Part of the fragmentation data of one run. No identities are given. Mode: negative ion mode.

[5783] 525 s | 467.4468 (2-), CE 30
vs (over 50%): 467.4463
s (15 to 50%): 212.8958,423.4215,437.4364
m (4 to 15%): 75.4351,139.9273,199.6889,199.7910,217.1373,255.9558,302.5891,320.1458,404.9389,446.8828

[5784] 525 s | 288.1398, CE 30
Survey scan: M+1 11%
vs (over 50%): 245.0850
m (4 to 15%): 65.0105,99.9248,115.9198,136.0657,199.2515,202.0300,230.0978

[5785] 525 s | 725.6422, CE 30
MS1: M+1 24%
vs (over 50%): 210.1897,210.2026
m (4 to 15%): 145.9976,152.9355,154.9200,155.1460,249.0962,302.6870,330.1459,404.8338

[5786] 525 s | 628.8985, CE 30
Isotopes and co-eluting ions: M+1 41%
vs (over 50%): 210.1842
s (15 to 50%): 53.9681,63.0621,79.9516,80.0281,210.1433,210.1658,210.2114,276.0150,355.3821,389.1728,481.0612

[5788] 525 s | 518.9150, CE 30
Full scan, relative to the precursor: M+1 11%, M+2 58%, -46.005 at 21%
vs (over 50%): 51.9710,81.0333,90.9375,121.8813,294.2742,494.4997,497.0024

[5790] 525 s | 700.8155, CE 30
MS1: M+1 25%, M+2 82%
vs (over 50%): 115.9196,355.0795
s (15 to 50%): 53.9894,61.0606,99.9599,115.0068,329.9969,444.8119,457.0020

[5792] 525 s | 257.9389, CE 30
vs (over 50%): 257.9389
m (4 to 15%): 128.0092
w (up to 4%): 119.0035,199.7649,205.0469

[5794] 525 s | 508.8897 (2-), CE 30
vs (over 50%): 302.5918
s (15 to 50%): 116.0923,175.9988,185.9128,216.7301,285.2875,302.6124,354.4163,401.9973,402.2828,408.4556,701.6511,771.6364,890.8264

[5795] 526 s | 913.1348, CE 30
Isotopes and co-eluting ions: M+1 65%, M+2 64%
vs (over 50%): 78.9178,80.9157
s (15 to 50%): 90.9572,118.0036,118.9401,219.2271,451.7176,506.5591,558.6039,573.0598,603.9194,699.7990,704.0281,746.7847

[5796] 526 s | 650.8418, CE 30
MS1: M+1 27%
vs (over 50%): 77.9727,100.9324,115.9196,117.8670,158.9747,214.1546,384.3790,452.4383,478.0870,537.2470
s (15 to 50%): 56.0482

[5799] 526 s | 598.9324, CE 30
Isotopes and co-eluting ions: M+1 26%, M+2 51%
vs (over 50%): 64.9065,65.9049,100.9327,115.9198,210.2651,276.0454,278.2304,371.1914,389.3463
s (15 to 50%): 86.9885,87.0556,206.7739

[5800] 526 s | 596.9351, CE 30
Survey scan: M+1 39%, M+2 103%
vs (over 50%): 76.8941,76.9805,80.0522,84.9401,162.0421,202.8500,212.1161,284.3473,320.2561,357.9306

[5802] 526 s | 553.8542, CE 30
vs (over 50%): 61.9873,100.0113,119.8893,232.8480,308.3247,428.4772,431.2792

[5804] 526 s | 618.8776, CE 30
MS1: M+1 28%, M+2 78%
vs (over 50%): 210.2309
s (15 to 50%): 115.9198,210.2107,210.2183
m (4 to 15%): 71.9396,86.0429,175.1512,341.1666,354.2607,466.2738,504.1277

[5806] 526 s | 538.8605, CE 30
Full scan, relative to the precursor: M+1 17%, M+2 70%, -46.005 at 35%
vs (over 50%): 56.9819,92.0335,178.2021,236.7927,281.8709,289.2401

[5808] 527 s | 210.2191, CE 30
vs (over 50%): 112.9847,178.9104
s (15 to 50%): 50.0027,78.9586,79.8768,183.1954

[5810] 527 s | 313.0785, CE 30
vs (over 50%): 91.0210
s (15 to 50%): 210.7679
m (4 to 15%): 74.9896,93.0002,297.0467
w (up to 4%): 94.9298,206.8565,210.7576,299.0249,304.2179

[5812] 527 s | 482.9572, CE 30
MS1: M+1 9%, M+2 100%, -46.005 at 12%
vs (over 50%): 213.0601
s (15 to 50%): 122.0930,131.9924,186.8786,191.0744,273.9660,364.8690,419.2269
m (4 to 15%): 193.8955

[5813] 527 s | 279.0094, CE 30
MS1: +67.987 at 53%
vs (over 50%): 128.0092,211.1156
s (15 to 50%): 211.1281
m (4 to 15%): 97.0419,136.9973,143.1003,231.8690,232.9244,265.8143

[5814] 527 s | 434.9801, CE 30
vs (over 50%): 75.9189,83.0106,127.1408,168.0706,211.1073,256.7224,309.9733,331.2849,391.6911,419.3679

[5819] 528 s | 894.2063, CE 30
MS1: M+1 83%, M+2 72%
vs (over 50%): 72.0033,76.0288,116.0935,141.8492,260.1626,293.1482,322.2122,603.9244,695.0706,844.0422

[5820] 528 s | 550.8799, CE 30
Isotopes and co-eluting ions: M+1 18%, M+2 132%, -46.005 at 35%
vs (over 50%): 57.9250,153.8021,176.0724,218.1983,246.0954,270.1637,340.0903,543.4900

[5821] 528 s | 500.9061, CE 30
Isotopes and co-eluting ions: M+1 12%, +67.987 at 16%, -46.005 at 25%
vs (over 50%): 210.7267
s (15 to 50%): 302.5938
m (4 to 15%): 59.6769,60.4894,61.8697,68.6881,71.7533,178.3436,302.6123,346.6199,353.3065,380.9219,413.1733

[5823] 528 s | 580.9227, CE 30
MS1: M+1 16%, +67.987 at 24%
vs (over 50%): 88.1178,115.9192,123.1145,271.0817

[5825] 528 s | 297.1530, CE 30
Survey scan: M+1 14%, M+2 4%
vs (over 50%): 297.1530
m (4 to 15%): 281.0155
w (up to 4%): 56.9454,62.0195,74.0518,77.8764,84.0325,95.8612,142.0218,149.0086,187.0910,223.9256,272.0745,272.1506

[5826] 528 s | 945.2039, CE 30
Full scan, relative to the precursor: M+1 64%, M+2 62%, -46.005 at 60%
vs (over 50%): 112.9845
s (15 to 50%): 68.9947,702.5918,702.6538
m (4 to 15%): 129.0251,173.0790,285.0988,444.8327,471.9170,517.6624,531.9490

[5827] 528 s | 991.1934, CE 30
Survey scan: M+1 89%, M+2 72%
vs (over 50%): 100.9326,115.9196
s (15 to 50%): 102.9217,158.9747,160.8920,223.0280,234.9128,426.1525,526.3242,664.7515,783.2159,860.5394,909.5607,934.5274

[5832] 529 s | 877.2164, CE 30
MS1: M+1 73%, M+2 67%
vs (over 50%): 91.0210,165.0401,223.0280
m (4 to 15%): 74.9897,149.0087,239.0591,297.0468
w (up to 4%): 93.0002,158.8790,162.0368,301.2334,357.6947,649.3339,699.4083

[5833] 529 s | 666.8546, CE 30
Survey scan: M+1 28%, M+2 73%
vs (over 50%): 100.9326,115.9197,158.9748
s (15 to 50%): 62.0011,120.9685,245.2640,247.9745,310.8744,460.4532

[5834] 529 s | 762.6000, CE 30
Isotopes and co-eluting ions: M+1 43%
vs (over 50%): 61.9872
s (15 to 50%): 214.8144
m (4 to 15%): 88.9707,134.0169,155.8825,214.8039,340.3346,384.1412,421.4067,574.0536,596.7336,603.9433,645.7356,744.6932

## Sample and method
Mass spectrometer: Thermo Q Exactive HF-X Orbitrap
Preparation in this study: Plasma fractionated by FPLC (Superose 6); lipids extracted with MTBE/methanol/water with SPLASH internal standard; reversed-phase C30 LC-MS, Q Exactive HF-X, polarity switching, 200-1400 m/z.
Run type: pooled QC
Method: reversed phase C30, polarity switching
Run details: sec fraction: QC Pool; sample source: Plasma VLDL Fraction; chromatography: Reversed phase; Thermo Accucore C30 (150 x 2.1 mm, 2.6 µm)
Data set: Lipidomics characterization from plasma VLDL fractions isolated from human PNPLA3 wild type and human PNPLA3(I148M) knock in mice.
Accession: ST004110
